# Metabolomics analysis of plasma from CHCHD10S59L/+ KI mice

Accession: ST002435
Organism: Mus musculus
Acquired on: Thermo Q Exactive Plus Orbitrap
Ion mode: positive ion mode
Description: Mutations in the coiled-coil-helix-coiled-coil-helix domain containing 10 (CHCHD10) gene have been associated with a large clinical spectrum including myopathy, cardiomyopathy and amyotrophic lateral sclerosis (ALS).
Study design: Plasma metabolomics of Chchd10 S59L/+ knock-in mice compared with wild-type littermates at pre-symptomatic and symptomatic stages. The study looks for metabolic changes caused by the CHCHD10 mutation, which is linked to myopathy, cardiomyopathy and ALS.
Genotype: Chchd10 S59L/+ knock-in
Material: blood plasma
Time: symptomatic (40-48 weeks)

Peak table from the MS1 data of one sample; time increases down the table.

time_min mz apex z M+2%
3.07 227.103 3.7e5 - -
3.07 327.192 3.5e5 - -
3.07 565.306 3.4e5 - -
3.07 341.100 3.1e5 - -
3.07 116.062 1.2e6 - -
3.07 415.170 4.6e5 - -
3.07 573.044 4.4e5 - -
3.08 138.995 1.8e6 - -
3.08 410.212 7.7e5 - -
3.08 114.092 7.6e5 - -
3.08 408.205 6.3e5 - -
3.08 342.140 2.2e6 - -
3.08 117.070 1.7e6 - -
3.08 323.234 9.1e5 1 -
3.08 156.102 8.7e5 - -
3.08 188.129 7.4e5 - -
3.08 375.211 6.2e5 - -
3.08 142.123 5.4e5 - -
3.08 139.031 5.1e5 - -
3.08 341.245 4.6e5 - -
3.08 389.259 3.8e5 - -
3.09 111.045 1.4e6 1 -
3.09 149.015 3.9e5 - -
3.09 204.058 3.6e5 - -
3.09 211.070 1.0e6 - -
3.09 564.302 1.0e6 - -
3.09 563.309 9.5e5 - -
3.09 244.083 8.8e5 - -
3.09 179.026 8.6e5 - -
3.09 202.108 2.0e6 1 -
3.09 226.100 1.9e6 - -
3.09 141.070 1.1e6 - -
3.09 180.047 6.1e5 - -
3.09 228.097 6.0e5 - -
3.09 236.084 5.7e5 1 -
3.09 150.128 5.4e5 - -
3.09 116.058 3.2e5 - -
3.10 208.042 4.1e5 - -
3.10 130.050 1.1e6 - -
3.11 167.026 3.2e5 - -
3.11 170.118 1.9e6 - -
3.11 342.140 1.8e6 - -
3.11 311.234 8.6e5 - -
3.11 210.077 5.3e5 - -
3.11 296.259 5.2e5 - -
3.11 239.978 3.8e5 - -
3.11 281.107 3.6e5 - -
3.11 180.087 3.6e5 - -
3.11 348.147 2.9e5 - -
3.12 139.076 3.2e5 - -
3.12 331.187 5.9e5 - -
3.12 225.069 3.9e5 - -
3.12 430.141 3.3e5 - -
3.12 243.073 3.3e5 - -
3.12 59.772 3.0e5 - -
3.13 141.010 5.1e5 - -
3.13 329.006 2.9e5 - -
3.13 166.042 1.3e6 - -
3.14 296.170 2.2e6 1 -
3.14 228.269 1.8e6 - -
3.14 126.019 1.7e6 - -
3.14 172.153 1.5e6 - -
3.14 435.396 6.2e5 - -
3.14 220.053 3.2e5 - -
3.14 137.096 5.3e5 - -
3.15 197.129 1.4e6 - -
3.15 128.016 7.3e5 - -
3.15 661.413 4.2e5 - -
3.15 240.193 3.6e5 - -
3.15 239.150 3.3e5 - -
3.16 150.059 1.8e6 - -
3.16 238.195 1.3e6 - -
3.16 180.066 1.1e6 - -
3.16 151.116 8.9e5 - -
3.16 180.102 4.3e5 - -
3.16 274.188 1.9e6 1 -
3.16 215.159 1.7e6 - -
3.16 213.160 1.5e6 - -
3.16 353.208 4.0e5 - -
3.16 238.008 2.9e5 - -
3.17 429.185 5.1e5 1 -
3.17 128.062 4.8e5 - -
3.17 168.039 5.2e5 - -
3.17 153.070 4.0e5 - -
3.17 575.505 3.6e5 - -
3.17 229.272 3.5e5 - -
3.18 335.143 1.2e6 1 -
3.18 182.063 3.9e5 - -
3.18 129.070 3.5e5 - -
3.18 389.154 5.0e5 - -
3.18 67.055 3.8e5 - -
3.18 194.118 7.7e5 - -
3.18 312.144 4.2e5 - -
3.18 167.007 4.0e5 - -
3.18 238.389 3.1e5 - -
3.19 152.026 1.3e6 - -
3.19 115.054 1.1e6 - -
3.19 155.126 7.5e5 - -
3.19 119.086 3.4e5 - -
3.19 170.118 8.1e5 - -
3.19 239.999 5.7e5 - -
3.19 154.023 4.7e5 - -
3.19 350.154 4.0e5 - -
3.19 231.134 3.3e5 - -
3.20 325.249 2.1e6 - -
3.20 163.031 1.7e6 - -
3.20 210.058 1.1e6 - -
3.20 165.010 1.1e6 - -
3.20 375.211 1.0e6 - -
3.20 223.989 8.5e5 - -
3.20 165.047 7.8e5 - -
3.20 296.259 7.0e5 - -
3.20 165.028 5.2e5 - -
3.20 174.059 3.4e5 - -
3.20 189.047 1.2e6 - -
3.20 108.081 3.3e5 - -
3.20 177.095 3.0e5 - -
3.21 237.092 3.2e5 - -
3.21 237.810 3.2e5 - -
3.22 117.074 3.2e5 - -
3.22 416.173 3.0e5 - -
3.22 188.129 3.6e5 - -
3.22 111.092 3.0e5 - -
3.22 477.243 3.2e5 - -
3.22 445.217 3.0e5 - -
3.23 415.170 9.8e5 - -
3.23 240.196 3.8e5 - -
3.23 237.997 3.7e5 - -
3.23 238.198 1.4e6 - -
3.23 151.116 1.1e6 - -
3.23 296.259 5.7e5 - -
3.23 661.915 3.8e5 - -
3.23 191.044 3.7e5 - -
3.23 67.055 3.0e5 - -
3.24 106.087 2.1e6 - -
3.24 83.061 1.5e6 - -
3.24 215.085 3.5e5 - -
3.24 136.112 1.0e6 - -
3.24 70.066 5.6e5 - -
3.24 279.117 5.2e5 - -
3.25 238.000 5.3e5 - -
3.25 390.194 5.1e5 - -
3.25 488.823 3.8e5 - -
3.25 264.172 3.8e5 - -
3.26 61.041 1.3e6 - -
3.26 321.144 5.3e5 - -
3.26 141.959 4.2e5 - -
3.26 389.190 1.6e6 - -
3.26 115.054 5.9e5 - -
3.26 486.824 4.5e5 - -
3.26 409.380 3.1e5 - -
3.27 571.431 3.0e5 2 -
3.27 307.128 7.8e5 1 -
3.28 405.185 3.3e5 - -
3.28 446.375 3.5e5 - -
3.29 187.087 5.9e5 - -
3.29 61.041 1.1e6 - -
3.29 256.092 4.6e5 - -
3.29 151.097 3.3e5 - -
3.30 254.095 1.2e6 - -
3.30 347.143 1.1e6 - -
3.30 311.234 2.9e5 - -
3.32 548.290 4.2e5 1 -
3.34 227.176 6.9e5 - -
3.34 174.076 8.4e5 - -
3.35 144.081 1.2e6 - -
3.35 200.238 4.5e5 - -
3.36 170.118 1.2e6 1 -
3.36 149.108 7.8e5 - -
3.36 258.071 6.5e5 - -
3.36 188.129 3.1e5 - -
3.36 285.091 3.7e5 - -
3.36 363.175 2.9e5 1 -
3.37 256.074 2.1e6 - -
3.37 429.186 7.4e5 1 -
3.37 385.282 3.7e5 - -
3.37 245.096 3.2e5 - -
3.39 263.122 1.2e6 1 7
3.39 285.291 8.7e5 1 -
3.39 487.180 4.9e5 1 -
3.39 342.141 1.1e6 - -
3.40 359.143 1.6e6 1 -
3.40 205.134 1.9e6 - -
3.40 277.138 6.0e5 1 -
3.42 365.200 3.0e5 - -
3.49 179.063 5.1e5 - -
3.49 225.068 5.0e5 1 33
3.49 393.195 4.1e5 - -
3.49 207.058 1.8e6 - -
3.50 432.282 1.2e6 1 4
3.50 342.141 3.6e5 - -
3.50 138.995 3.0e5 - -
3.50 455.190 1.3e6 - -
3.50 209.055 6.0e5 - -
3.51 228.098 5.6e5 1 -
3.52 304.121 5.3e5 - -
3.52 391.170 5.6e5 - -
3.53 243.098 8.8e5 - -
3.53 308.118 3.4e5 - -
3.54 351.138 3.6e5 - -
3.55 105.071 1.6e6 1 -
3.55 270.090 3.1e5 - -
3.56 199.181 3.1e5 - -
3.59 140.107 5.5e5 1 -
3.60 157.134 9.9e5 1 -
3.60 200.140 1.3e6 - -
3.60 238.063 4.5e5 1 -
3.62 253.192 5.0e5 - -
3.64 256.110 4.0e5 1 -
3.65 83.061 1.5e6 - -
3.65 138.092 7.7e5 1 -
3.67 130.066 4.6e5 - -
3.67 389.154 3.3e5 1 -
3.70 88.113 1.3e6 1 -
3.70 334.250 7.4e5 1 -
3.70 126.067 1.9e6 1 -
3.70 375.225 4.7e5 1 -
3.71 235.108 7.8e5 1 -
3.72 330.167 1.5e6 - -
3.72 365.154 6.0e5 1 -
3.72 311.107 3.8e5 1 -
3.72 491.820 3.1e5 - -
3.74 310.192 5.4e5 - -
3.75 72.082 4.2e5 - -
3.75 252.171 3.0e5 - -
3.77 177.103 3.0e5 - -
3.77 160.076 2.1e6 - -
3.79 61.041 8.2e5 - -
3.80 418.254 1.6e6 1 -
3.80 61.041 8.1e5 - -
3.81 201.984 5.4e5 - -
3.81 160.108 3.1e5 - -
3.82 115.064 1.5e6 - -
3.83 86.072 3.1e5 - -
3.83 61.041 9.6e5 - -
3.83 342.140 5.6e5 - -
3.83 431.248 2.9e5 - -
3.84 114.034 3.5e5 - -
3.84 405.149 3.9e5 - -
3.85 114.054 8.2e5 - -
3.87 155.155 1.2e6 1 -
3.87 377.154 6.4e5 - -
3.87 152.107 4.0e5 - -
3.87 114.092 6.9e5 - -
3.87 162.128 4.8e5 - -
3.88 273.106 1.6e6 1 7
3.88 236.084 3.5e5 1 32
3.88 114.056 3.5e5 - -
3.89 144.066 1.5e6 1 -
3.90 223.053 3.0e5 1 -
3.90 138.995 2.9e5 - -
3.90 462.244 3.1e5 1 -
3.90 593.444 3.1e5 - -
3.91 205.042 6.7e5 - -
3.91 177.047 6.0e5 - -
3.91 163.031 4.3e5 - -
3.91 217.119 5.6e5 - -
3.92 86.061 6.0e5 - -
3.92 576.322 5.3e5 - -
3.92 217.080 2.9e5 - -
3.93 365.107 3.6e5 - -
3.94 342.140 2.0e6 1 -
3.94 305.134 5.4e5 - -
3.96 400.117 2.1e6 - -
3.97 476.308 9.4e5 1 -
3.97 393.241 3.1e5 - -
3.97 86.061 5.4e5 - -
3.98 74.061 6.6e5 - -
3.99 342.140 1.5e6 1 -
3.99 170.118 1.0e6 - -
3.99 305.134 4.6e5 - -
3.99 256.110 5.4e5 - -
4.01 296.259 4.1e5 - -
4.01 305.134 3.4e5 - -
4.05 365.256 3.4e5 1 -
4.06 477.255 7.2e5 1 -
4.06 402.114 6.2e5 - -
4.06 184.064 4.4e5 - -
4.08 325.250 1.0e6 1 -
4.08 305.135 7.4e5 - -
4.08 296.259 4.2e5 - -
4.08 330.203 4.1e5 - -
4.08 319.151 3.0e5 - -
4.09 401.121 4.5e5 - -
4.10 362.281 4.4e5 1 -
4.10 404.238 3.8e5 1 -
4.10 328.322 3.7e5 1 -
4.10 242.095 3.5e5 1 -
4.12 240.179 3.9e5 - -
4.15 360.147 5.8e5 - -
4.16 351.138 3.7e5 1 -
4.17 342.141 7.5e5 1 -
4.20 86.061 8.0e5 1 -
4.23 434.249 1.7e6 1 4
4.23 576.322 1.0e6 1 28
4.23 264.196 3.2e5 - -
4.23 263.212 3.1e5 - -
4.25 130.050 3.9e5 - -
4.26 189.087 1.1e6 - -
4.28 248.223 3.3e5 1 -
4.28 195.057 3.9e5 - -
4.30 114.092 5.4e5 - -
4.31 342.140 1.2e6 1 -
4.32 430.128 7.7e5 1 -
4.32 254.077 3.4e5 - -
4.34 151.116 9.5e5 - -
4.34 252.079 9.0e5 1 -
4.36 256.191 2.9e5 - -
4.38 175.072 3.8e5 - -
4.38 316.188 1.9e6 1 -
4.39 321.218 1.7e6 1 3
4.39 83.061 1.7e6 - -
4.39 433.236 5.1e5 - -
4.41 323.234 4.4e5 - -
4.42 342.141 5.2e5 - -
4.43 432.233 2.0e6 - -
4.43 390.313 3.6e5 - -
4.46 383.255 4.0e5 1 -
4.47 293.223 3.1e5 - -
4.48 348.266 1.4e6 1 3
4.51 337.123 4.4e5 1 -
4.52 420.233 8.1e5 1 -
4.52 221.129 3.0e5 - -
4.54 342.140 1.2e6 1 -
4.54 301.286 6.2e5 1 -
4.54 351.138 3.9e5 - -
4.55 70.066 5.3e5 - -
4.57 72.082 5.7e5 - -
4.59 520.334 6.0e5 1 -
4.59 454.390 3.4e5 1 -
4.63 167.049 9.9e5 - -
4.63 60.057 5.6e5 - -
4.63 220.968 2.9e5 - -
4.63 626.083 6.2e5 - -
4.63 342.140 6.0e5 1 -
4.63 414.133 5.8e5 - -
4.63 448.343 3.6e5 1 -
4.64 108.012 1.7e6 - -
4.64 127.026 1.2e6 - -
4.65 127.022 4.4e5 - -
4.65 251.037 1.6e6 - -
4.65 501.067 8.0e5 - -
4.65 128.027 3.4e5 - -
4.65 303.949 5.0e5 - -
4.67 376.052 4.5e5 - -
4.71 259.239 5.7e5 - -
4.73 170.118 1.4e6 - -
4.73 342.140 1.3e6 1 -
4.73 325.249 9.4e5 1 -
4.73 254.095 6.8e5 - -
4.73 330.203 5.3e5 - -
4.73 173.093 4.8e5 - -
4.73 143.082 4.4e5 - -
4.73 446.249 4.2e5 1 -
4.73 188.129 3.7e5 - -
4.73 305.135 3.6e5 - -
4.73 296.259 3.6e5 - -
4.73 113.071 3.3e5 - -
4.73 125.071 3.3e5 - -
4.73 104.108 3.2e5 - -
4.73 189.087 3.1e5 - -
4.73 171.077 3.0e5 - -
4.75 428.375 1.9e6 1 5
4.75 128.082 4.4e5 - -
4.76 74.072 1.1e6 - -
4.77 351.138 4.8e5 1 -
4.78 112.076 5.6e5 - -
4.78 418.217 3.1e5 - -
4.82 112.076 5.2e5 - -
4.86 342.140 1.1e6 - -
4.86 170.118 7.9e5 - -
4.86 112.076 5.5e5 - -
4.86 189.087 3.8e5 - -
4.86 143.082 3.5e5 - -
4.86 173.093 3.0e5 - -
4.86 180.087 2.9e5 - -
4.86 188.129 2.9e5 - -
4.87 156.102 5.1e5 - -
4.88 112.087 2.0e6 1 -
4.89 72.082 5.6e5 - -
4.91 215.212 6.9e5 1 -
4.94 375.202 1.7e6 1 -
4.95 102.092 6.9e5 - -
4.95 112.076 5.9e5 - -
4.96 342.140 1.5e6 1 -
4.96 114.092 6.3e5 - -
4.97 374.209 1.3e6 - -
4.98 61.041 7.3e5 - -
4.98 102.092 6.7e5 1 -
4.98 174.149 1.3e6 1 -
4.98 434.350 3.7e5 1 -
5.00 170.118 1.7e6 - -
5.00 325.249 7.3e5 1 -
5.00 143.082 7.2e5 - -
5.00 173.092 5.0e5 - -
5.00 188.128 4.7e5 - -
5.00 402.350 4.5e5 - -
5.00 113.071 4.2e5 - -
5.00 171.077 4.2e5 - -
5.00 305.135 3.9e5 - -
